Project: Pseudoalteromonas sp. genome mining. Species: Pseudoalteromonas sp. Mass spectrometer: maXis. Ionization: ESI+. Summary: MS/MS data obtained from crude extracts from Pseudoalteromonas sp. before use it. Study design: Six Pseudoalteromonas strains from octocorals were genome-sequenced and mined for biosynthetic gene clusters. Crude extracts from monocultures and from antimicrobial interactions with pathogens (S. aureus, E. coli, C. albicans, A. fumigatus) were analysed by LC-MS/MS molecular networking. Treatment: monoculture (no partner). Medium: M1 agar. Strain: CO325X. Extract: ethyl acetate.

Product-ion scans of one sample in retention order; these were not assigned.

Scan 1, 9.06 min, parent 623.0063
large [above 50% of base peak]: [540.0047]
medium [15-50%]: [558.0174, 477.9879, 475.9924, 455.9855, 413.9757, 393.9695]
small [below 15%]: [559.0198, 541.0071, 478.9853, 457.9836, 415.9691, 395.9630, 373.9641, 353.9530, 352.9413, 351.9563, 333.9491, 331.9507, 329.9561, 311.9450, 291.9348, 290.9280, 289.9415]

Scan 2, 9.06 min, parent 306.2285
large [above 50% of base peak]: [219.1718]
medium [15-50%]: [252.9254, 234.9162, 220.1759]
small [below 15%]: [290.9773, 289.1450, 268.9550, 266.9046, 265.9751, 261.1513, 260.9516, 258.9738, 252.8870, 250.9472, 246.7936, 242.9543, 240.9616, 238.9672, 232.9310, 227.0527, 222.9517, 218.0348, 216.1317, 216.0450, 212.9650, 212.0691, 208.9937, 204.9380, 186.0825, 184.0661, 181.1024, 147.0762, 135.1134, 125.0390, 124.1139, 109.1010]

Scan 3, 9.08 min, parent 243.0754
large [above 50% of base peak]: [216.0754, 198.0639, 172.0845]
medium [15-50%]: [199.0665, 170.0691]
small [below 15%]: [225.0776, 217.0764, 201.0795, 200.0785, 197.0804, 182.0652, 173.0866, 171.0718, 157.0694, 145.0746, 130.0627, 118.0623]

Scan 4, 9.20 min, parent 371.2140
large [above 50% of base peak]: [224.1977, 132.0424]
medium [15-50%]: [225.2021, 225.0984, 222.1808, 207.1691, 123.0780, 112.0754]
small [below 15%]: [369.2189, 354.2253, 353.2227, 352.1599, 293.2693, 284.8540, 281.0605, 273.0626, 271.0470, 249.9653, 240.8554, 232.0941, 223.1808, 213.0878, 202.0835, 195.0385, 179.0656, 171.0912, 156.1768, 154.1599, 150.0508, 148.0358, 135.0562, 133.0702, 129.9784, 126.9655, 109.0988, 97.0871]

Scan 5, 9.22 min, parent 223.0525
large [above 50% of base peak]: [209.0106, 207.0305, 190.9985]
small [below 15%]: [211.0038, 210.0148, 208.0398, 206.1070, 198.9912, 197.0484, 192.9737, 191.9986, 180.9832, 178.9610, 172.0110, 171.0334, 169.9486, 167.0311, 165.0506, 162.9741, 157.0195, 155.9709, 151.1088, 148.9947, 145.0441, 141.9258, 133.0466, 133.0126, 126.0837, 114.9572, 102.9491]

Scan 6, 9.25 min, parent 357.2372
large [above 50% of base peak]: [210.2195]
medium [15-50%]: [211.2228, 110.0969, 97.0852]
small [below 15%]: [340.2677, 339.2495, 333.2785, 320.8687, 317.1831, 312.9146, 305.0913, 296.2107, 282.3168, 253.1311, 249.9854, 243.1705, 239.1259, 235.8654, 230.0070, 223.1460, 207.1980, 203.1437, 197.8272, 197.0429, 195.1068, 183.1386, 182.1896, 177.9858, 175.0039, 166.1575, 160.9550, 148.0646, 144.0791, 136.1120, 97.0655, 96.0853]

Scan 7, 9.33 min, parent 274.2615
large [above 50% of base peak]: [256.2619]
medium [15-50%]: [257.2650, 230.2471, 106.0832]
small [below 15%]: [258.2628, 253.9565, 250.0229, 233.0266, 232.1031, 231.2586, 213.2419, 212.9492, 212.2312, 210.8772, 203.9386, 191.1015, 189.8651, 186.9320, 184.0920, 179.0266, 173.0118, 171.9415, 169.0933, 166.0846, 162.9117, 161.1321, 146.0651, 145.0596, 145.0237, 137.1022, 132.9697, 131.0856, 102.0898]

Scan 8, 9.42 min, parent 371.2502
large [above 50% of base peak]: [224.2338]
medium [15-50%]: [353.2536, 294.0473, 110.0982]
small [below 15%]: [369.2179, 353.2189, 353.1241, 317.8765, 311.0848, 297.0452, 289.9765, 285.8414, 279.9736, 250.1550, 244.9218, 241.1159, 236.9862, 234.1039, 231.1051, 229.9193, 226.9849, 224.0967, 222.0843, 218.1931, 206.1999, 194.1818, 184.9693, 184.9292, 177.1646, 171.0278, 152.0295, 148.0354, 137.0425, 111.0428, 109.0621, 97.0906]

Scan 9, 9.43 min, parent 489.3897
large [above 50% of base peak]: [444.3492]
medium [15-50%]: [445.3572]
small [below 15%]: [455.2717, 446.3440, 426.3561, 424.9655, 415.2203, 399.0834, 369.2753, 362.2839, 350.1288, 340.1304, 326.8632, 320.0007, 317.9309, 307.1080, 305.9821, 302.9747, 279.2033, 278.9984, 270.0786, 265.8369, 263.0358, 254.9583, 237.0751, 231.1140, 223.1335, 217.1354, 204.0584, 203.1146, 199.0450, 176.9647, 161.0534, 133.0990, 117.0857, 111.0766]

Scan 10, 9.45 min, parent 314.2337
large [above 50% of base peak]: [297.3004, 296.1767, 281.2123, 278.2139, 271.0645, 267.9669, 230.1891, 224.9858, 216.0966, 214.1215, 203.0331, 200.1070, 190.0804, 185.0966, 169.0280, 150.0729, 144.0594, 142.0056, 128.9819, 123.1563, 109.0258, 95.0583]
medium [15-50%]: [302.0435, 279.0306, 249.0682, 227.0674, 202.1236, 185.0042, 184.1155, 159.0773, 148.0828, 137.0913, 137.0613, 125.0514, 118.9778, 115.0354]

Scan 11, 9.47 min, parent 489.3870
large [above 50% of base peak]: [444.3504]
medium [15-50%]: [445.3467]
small [below 15%]: [487.2477, 446.3476, 440.1948, 427.3203, 426.3320, 411.2322, 406.1173, 391.4562, 389.1415, 373.2011, 365.1825, 333.2605, 306.1600, 302.9373, 295.1238, 281.1746, 280.9558, 260.1239, 227.9115, 219.9355, 214.9466, 185.0703, 176.1179, 167.0666, 163.0694, 161.0085, 151.0549, 150.9171, 148.0609, 136.0620, 124.1116, 121.1017, 114.9851, 99.0231]

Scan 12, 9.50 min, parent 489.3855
large [above 50% of base peak]: [444.3474]
medium [15-50%]: [445.3529]
small [below 15%]: [453.2407, 451.7946, 446.3646, 426.3456, 426.2542, 404.2060, 369.2766, 334.8506, 318.1877, 317.1273, 315.0998, 305.1370, 299.1104, 298.1730, 285.9452, 277.0399, 269.0550, 246.0502, 243.1208, 235.1181, 231.1722, 212.9765, 212.0523, 209.0666, 205.1952, 201.0938, 177.0455, 169.0696, 162.9929, 159.0648, 152.9649, 145.0347, 131.9735, 115.0759]

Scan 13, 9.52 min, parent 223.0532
large [above 50% of base peak]: [209.0107, 207.0291, 190.9988]
medium [15-50%]: [208.0255]
small [below 15%]: [214.9832, 211.0081, 210.0153, 208.9710, 196.9941, 196.9740, 194.9883, 193.0035, 192.0003, 190.9610, 190.1019, 188.0701, 177.9896, 177.1361, 177.0913, 171.0111, 169.0331, 164.9284, 158.0963, 152.9986, 152.0151, 151.0207, 150.0882, 143.0049, 137.0943, 135.0211, 135.0067, 133.0078, 126.0903, 103.9053, 96.9368, 94.9424]

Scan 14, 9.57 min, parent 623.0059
large [above 50% of base peak]: [540.0048]
medium [15-50%]: [558.0156, 477.9891, 475.9899, 455.9870, 393.9716]
small [below 15%]: [559.0198, 541.0048, 478.9830, 457.9830, 415.9708, 413.9773, 395.9673, 391.9771, 373.9632, 353.9517, 351.9622, 331.9515, 290.9270, 289.9416, 287.9455, 274.9281, 269.9344]

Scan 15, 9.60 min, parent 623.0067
large [above 50% of base peak]: [540.0059]
medium [15-50%]: [558.0159, 477.9877, 475.9945, 455.9876, 415.9729, 393.9696]
small [below 15%]: [559.0153, 541.0136, 478.9870, 457.9836, 416.9581, 413.9750, 411.9791, 395.9665, 373.9626, 371.9676, 352.9442, 351.9600, 333.9499, 331.9523, 329.9580, 309.9503, 291.9402, 290.9238, 289.9396, 288.9309, 287.9456, 274.9328, 269.9366, 125.9900]

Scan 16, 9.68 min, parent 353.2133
large [above 50% of base peak]: [351.2139, 336.3260, 159.1078, 123.0293, 115.0581]
medium [15-50%]: [351.0272, 334.1753, 333.1763, 307.1925, 306.1456, 301.1385, 267.0819, 254.9875, 251.0835, 248.0949, 242.0579, 240.1612, 224.9847, 213.0918, 212.9259, 209.0816, 207.0970, 206.0511, 203.1022, 195.9631, 194.1565, 176.0765, 175.0733, 168.1022, 145.0667, 138.0542, 137.0393, 130.0807, 128.0053, 125.0661, 114.0902]

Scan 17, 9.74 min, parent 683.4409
large [above 50% of base peak]: [353.2285]
medium [15-50%]: [354.2320]
small [below 15%]: [369.2021, 355.2343, 351.2154]

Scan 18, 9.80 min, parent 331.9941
large [above 50% of base peak]: [286.0013, 243.9879]
medium [15-50%]: [299.0652, 287.0086, 258.0054, 242.9837, 238.9972, 228.9709, 225.0385, 207.0280, 196.9984]
small [below 15%]: [324.9438, 287.9973, 282.0762, 270.9778, 270.1248, 269.9719, 266.9980, 253.0163, 245.9875, 244.9786, 241.9829, 240.9757, 237.9946, 231.8728, 223.0607, 219.0473, 214.0864, 210.0048, 206.0238, 198.0037, 195.9879, 149.0528, 146.0507, 139.0735, 99.0494]

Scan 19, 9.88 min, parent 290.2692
large [above 50% of base peak]: [198.2213]
medium [15-50%]: [258.0766, 245.1347, 233.1499, 222.0383, 221.1238, 199.2245, 159.1030, 151.0761, 141.0935, 117.0670]
small [below 15%]: [288.2375, 275.1157, 273.1424, 248.1189, 237.0605, 204.1113, 185.9669, 184.0740, 164.1094, 156.8889, 136.0681, 131.0454, 128.0623, 124.0331]

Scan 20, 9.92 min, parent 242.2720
large [above 50% of base peak]: [146.0582, 120.0425]
medium [15-50%]: [174.0556, 132.0435]
small [below 15%]: [227.0292, 225.0339, 209.0313, 208.8816, 207.0225, 190.9951, 188.0655, 177.9793, 175.0745, 162.0648, 147.0585, 139.1044, 135.1152, 130.0641, 128.0757, 128.0477, 123.0796, 122.0586, 121.0467, 107.0847]

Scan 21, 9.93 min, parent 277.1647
large [above 50% of base peak]: [219.1326]
medium [15-50%]: [220.1370]
small [below 15%]: [258.0510, 224.1025, 221.1408, 221.0991, 209.1518, 206.9241, 206.1118, 203.0511, 195.1373, 187.0400, 186.9275, 174.0494, 170.1503, 167.1148, 162.1441, 149.0199, 146.8815, 121.0595, 109.0971, 95.0497]

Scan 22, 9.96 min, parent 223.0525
large [above 50% of base peak]: [209.0101, 207.0298, 190.9984]
medium [15-50%]: [210.0122, 208.0303, 191.9994]
small [below 15%]: [214.9895, 211.0087, 198.9912, 196.9718, 192.9986, 190.0158, 189.0223, 180.9749, 178.9997, 178.9596, 169.0323, 164.9838, 162.9695, 157.1013, 155.0347, 152.0222, 151.0207, 134.0049, 133.0098, 118.9973, 96.9367]

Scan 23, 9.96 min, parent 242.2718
large [above 50% of base peak]: [146.0574, 120.0431]
medium [15-50%]: [228.0408, 225.0377, 207.0311, 200.1441, 197.0453, 181.1135, 174.0502, 172.1008, 171.1207, 155.1450, 154.0704, 148.1149, 144.0399, 132.0381, 125.0717, 121.0975, 121.0431, 105.0707, 98.1026]

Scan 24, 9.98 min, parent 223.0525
large [above 50% of base peak]: [209.0105, 207.0302, 190.9986]
medium [15-50%]: [208.0299, 191.9991]
small [below 15%]: [214.9875, 211.0092, 210.0125, 207.1027, 196.9748, 194.9980, 192.9966, 189.0194, 177.0427, 167.0737, 163.0510, 155.9702, 137.0943, 133.0155, 121.0244]

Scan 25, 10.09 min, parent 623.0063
large [above 50% of base peak]: [540.0067]
medium [15-50%]: [558.0174, 477.9874, 475.9922, 455.9865, 415.9739, 413.9773, 393.9664, 331.9519]
small [below 15%]: [541.0065, 478.9919, 457.9852, 395.9655, 373.9628, 353.9545, 351.9573, 333.9456, 329.9604, 291.9371, 290.9273, 289.9422, 274.9298, 269.9316, 125.9893]

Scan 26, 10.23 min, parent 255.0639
large [above 50% of base peak]: [227.0793, 209.0683, 181.0730]
medium [15-50%]: [182.0735]
small [below 15%]: [238.0682, 237.0716, 235.1550, 229.0881, 228.0812, 228.0482, 211.0777, 210.0730, 198.0606, 181.1423, 179.0555, 167.0533, 162.9611, 155.0668, 154.0624]

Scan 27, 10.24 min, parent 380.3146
large [above 50% of base peak]: [288.2682]
medium [15-50%]: [289.2685, 181.1007, 134.0941]
small [below 15%]: [378.2661, 336.2322, 333.1714, 317.2137, 301.8607, 294.0601, 291.1393, 290.2712, 279.0871, 263.1311, 255.1098, 237.1370, 225.1659, 213.2376, 206.1200, 200.0600, 195.1249, 186.9564, 182.0987, 180.0874, 178.0898, 169.1032, 152.0678, 147.0118, 136.0560, 135.0968, 111.0418]

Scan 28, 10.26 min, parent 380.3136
large [above 50% of base peak]: [288.2662]
medium [15-50%]: [289.2690, 181.0984, 134.0920]
small [below 15%]: [378.2244, 336.2206, 330.9880, 317.9666, 290.9240, 290.8574, 284.1901, 281.0852, 279.0897, 272.9017, 260.1680, 257.1789, 247.0317, 245.1205, 237.9614, 236.9957, 236.1415, 235.0852, 234.1061, 233.1156, 223.1231, 214.0941, 212.2302, 211.0349, 198.2197, 180.1017, 145.0974, 135.0782, 131.0647, 127.0800, 112.0734, 111.0413]

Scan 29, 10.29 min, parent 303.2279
large [above 50% of base peak]: [255.9880, 240.9677, 121.0365]
medium [15-50%]: [286.2315, 285.2291, 212.0199, 149.0674, 145.0733, 133.0760, 132.0666]
small [below 15%]: [287.2350, 257.9869, 256.9881, 242.9556, 212.2315, 207.9964, 187.1199, 177.0988, 175.1148, 173.1068, 165.0958, 159.0912, 158.0865, 157.0753, 151.0773, 147.0862, 146.0819, 138.0780, 137.0683, 121.0750, 120.9739, 119.0584, 108.0622, 107.0832, 107.0557, 95.0590]

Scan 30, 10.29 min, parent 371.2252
large [above 50% of base peak]: [283.2601]
medium [15-50%]: [369.2201, 355.2604, 287.1978, 284.2619, 277.1344, 272.9966, 270.1274, 263.2047, 237.1455, 213.0657, 191.1041, 190.0878, 186.0443, 173.0984, 171.1168, 171.0836, 170.0928, 167.0619, 166.0943, 161.1319, 149.0543, 145.0956, 102.0841]
small [below 15%]: [353.2486, 327.2394, 323.1761, 289.1309, 282.2366, 261.1823, 247.1719, 245.1570, 245.0823, 242.2857, 233.1401, 149.1285]

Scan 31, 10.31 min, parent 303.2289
large [above 50% of base peak]: [285.2330, 255.9901, 133.0742, 132.0662, 121.0371]
medium [15-50%]: [286.2362, 240.9657, 159.0887, 149.0695, 146.0801, 145.0745, 137.0678, 123.0527, 119.0602, 95.0593]
small [below 15%]: [285.0248, 261.2322, 258.2139, 256.9966, 230.1073, 199.1207, 191.1861, 161.1155, 157.0742, 147.0899, 138.0769, 135.0540, 131.0583, 130.0703, 122.1019, 122.0855, 122.0433, 121.0709, 119.0809, 107.0610, 106.0627]

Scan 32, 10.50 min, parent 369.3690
large [above 50% of base peak]: [324.3207]
medium [15-50%]: [325.3302, 268.2600]
small [below 15%]: [352.2072, 336.1760, 326.3290, 290.2245, 279.2035, 276.1900, 269.2742, 266.9363, 254.2867, 230.1937, 226.1252, 223.0627, 212.2276, 211.0781, 204.0020, 182.9937, 181.9499, 180.9861, 173.9638, 169.0997, 168.0419, 148.1667, 146.0557, 143.0843, 135.0823, 133.0944, 127.0855, 125.0180, 123.1113, 123.0788, 109.1019, 107.0827, 95.0135]

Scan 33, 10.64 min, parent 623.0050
large [above 50% of base peak]: [540.0053]
medium [15-50%]: [558.0131, 477.9854, 475.9927, 455.9854, 413.9780, 393.9689]
small [below 15%]: [559.0182, 541.0051, 478.9895, 457.9836, 415.9702, 411.9808, 395.9696, 373.9616, 371.9688, 353.9541, 351.9619, 333.9543, 331.9486, 311.9449, 291.9331, 290.9235, 289.9406, 274.9284, 269.9354]

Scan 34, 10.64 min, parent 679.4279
large [above 50% of base peak]: [365.2255, 365.1912, 241.1438, 173.0769, 103.1207]
medium [15-50%]: [677.4172, 659.4739, 639.1397, 635.2803, 579.3264, 519.3498, 422.2818, 393.2843, 367.0437, 337.2310, 335.1841, 334.8433, 334.1035, 330.2103, 325.1727, 313.0216, 295.1114, 276.1160, 271.0122, 258.1539, 249.1201, 235.0868, 225.0396, 222.1311, 212.0903, 185.0995, 184.9835, 174.9735, 163.0767, 150.0703, 129.0480]

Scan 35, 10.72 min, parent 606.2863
large [above 50% of base peak]: [268.1458, 197.0728, 171.0931, 140.0527]
medium [15-50%]: [296.1360, 269.1501]
small [below 15%]: [504.1227, 490.1648, 479.2046, 460.9532, 424.2150, 366.1678, 358.1697, 333.2157, 332.7465, 323.2555, 319.2101, 311.1658, 306.2508, 305.2412, 298.2534, 296.1771, 295.2252, 292.2383, 291.1598, 287.0948, 271.1223, 261.1119, 248.9855, 205.1516, 198.0807, 194.1167, 167.0517, 159.0690, 137.0485, 117.0725]

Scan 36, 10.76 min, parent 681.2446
large [above 50% of base peak]: [591.2783]
medium [15-50%]: [679.4462, 678.4343, 677.4526, 675.3406, 669.4263, 637.3071, 636.2473, 635.2542, 616.0616, 592.2788, 580.2291, 545.2564, 506.9910, 495.2596, 475.1847, 429.2924, 413.3540, 389.1946, 353.2231, 351.2110, 349.2018, 325.1820, 323.2591, 321.1927, 315.1971, 274.0924, 245.1057, 233.1901, 227.0257, 200.0670, 188.1383, 179.1093, 175.1254, 148.0919, 139.1064]

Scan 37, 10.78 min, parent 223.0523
large [above 50% of base peak]: [209.0139, 207.0296, 191.0010]
medium [15-50%]: [208.0322, 197.0930, 191.9992, 165.0644, 149.0239, 105.0329, 102.9482]
small [below 15%]: [221.1096, 221.0484, 211.0128, 210.0020, 194.0679, 192.9991, 191.0648, 187.9672, 175.0295, 165.9918, 164.0594, 144.0760, 137.9612, 114.9418, 113.9470, 111.0468]

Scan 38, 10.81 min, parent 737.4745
large [above 50% of base peak]: [735.5325, 734.4419, 658.1492, 636.0432, 533.2602, 519.8116, 517.2643, 495.2705, 495.1242, 437.3054, 419.1181, 418.3147, 385.2086, 383.0818, 372.1761, 367.0732, 363.1019, 360.0769, 353.1895, 344.0389, 335.2253, 332.1864, 317.1352, 276.0503, 261.1341, 233.1087, 222.1521, 206.1314, 191.1103, 180.0888, 177.1104, 153.0490, 151.1116, 139.0660, 138.0524, 118.0903]

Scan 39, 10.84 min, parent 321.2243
large [above 50% of base peak]: [292.1087]
medium [15-50%]: [319.2233, 293.1096]
small [below 15%]: [309.1985, 305.1266, 294.1148, 291.7369, 277.2146, 276.2312, 274.1014, 263.1978, 247.1087, 244.0941, 224.0709, 221.1570, 213.0344, 203.1280, 194.1143, 174.1188, 165.0842, 160.1056, 139.0437, 136.0618, 126.0221, 121.0914]

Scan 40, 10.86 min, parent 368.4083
large [above 50% of base peak]: [200.2361]
small [below 15%]: [324.3257, 253.1374, 201.2372, 198.2220, 120.0413, 101.0569]
